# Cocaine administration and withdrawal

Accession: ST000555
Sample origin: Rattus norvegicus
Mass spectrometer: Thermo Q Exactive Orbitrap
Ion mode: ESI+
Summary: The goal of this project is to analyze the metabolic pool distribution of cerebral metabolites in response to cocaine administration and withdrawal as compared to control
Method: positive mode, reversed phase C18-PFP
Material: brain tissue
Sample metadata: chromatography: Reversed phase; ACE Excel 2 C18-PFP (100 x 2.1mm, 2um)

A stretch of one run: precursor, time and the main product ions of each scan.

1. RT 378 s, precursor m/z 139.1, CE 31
mz,intensity
121.1,999
107.1,616
139.1,128
125.1,118
83.1,12
93.1,12
95.1,10

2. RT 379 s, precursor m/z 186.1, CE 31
mz,intensity
110.1,999
167.1,786
153.9,619
169.0,418
168.1,385
157.1,123
126.1,120
153.2,111
111.1,100
140.1,100
139.1,90
170.0,79
158.1,72
123.2,58

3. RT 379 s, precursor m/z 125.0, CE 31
mz,intensity
107.1,999
93.0,116
125.0,103

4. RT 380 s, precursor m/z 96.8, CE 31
mz,intensity
79.2,999
69.2,775
55.2,448
67.8,68
67.1,61
81.2,56
65.2,51
70.0,43
97.1,43

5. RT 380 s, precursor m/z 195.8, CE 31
mz,intensity
164.0,999
181.8,11

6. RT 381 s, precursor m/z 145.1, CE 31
mz,intensity
127.0,999
85.1,786
99.1,174
86.1,53
103.2,33
98.4,22
126.0,19

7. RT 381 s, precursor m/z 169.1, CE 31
mz,intensity
151.1,999
137.0,844
141.1,515
150.4,207
123.1,204
152.1,154
140.1,80
107.2,76
109.2,68
136.2,63
125.1,59
122.3,45
132.0,42
126.1,41

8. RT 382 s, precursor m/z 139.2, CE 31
mz,intensity
121.1,999
107.1,492
139.1,96
125.0,83
95.1,29
83.2,22
93.1,18
81.2,16
111.2,12
96.2,11
122.1,10

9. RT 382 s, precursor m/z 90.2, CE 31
mz,intensity
72.1,999
62.1,406
73.1,119
61.3,118
58.1,67
90.0,26

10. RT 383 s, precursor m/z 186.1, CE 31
mz,intensity
110.1,999
167.1,866
169.0,440
168.0,417
154.1,303
157.1,193
126.1,138
139.1,133
140.2,111
170.1,94
153.3,92
143.1,89
141.1,76
155.0,75

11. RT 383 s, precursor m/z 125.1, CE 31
mz,intensity
107.0,999
93.1,115
125.0,99

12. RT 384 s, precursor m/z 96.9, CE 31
mz,intensity
69.0,999
79.2,744
55.2,319
81.8,87
97.1,85
67.1,77
87.1,46
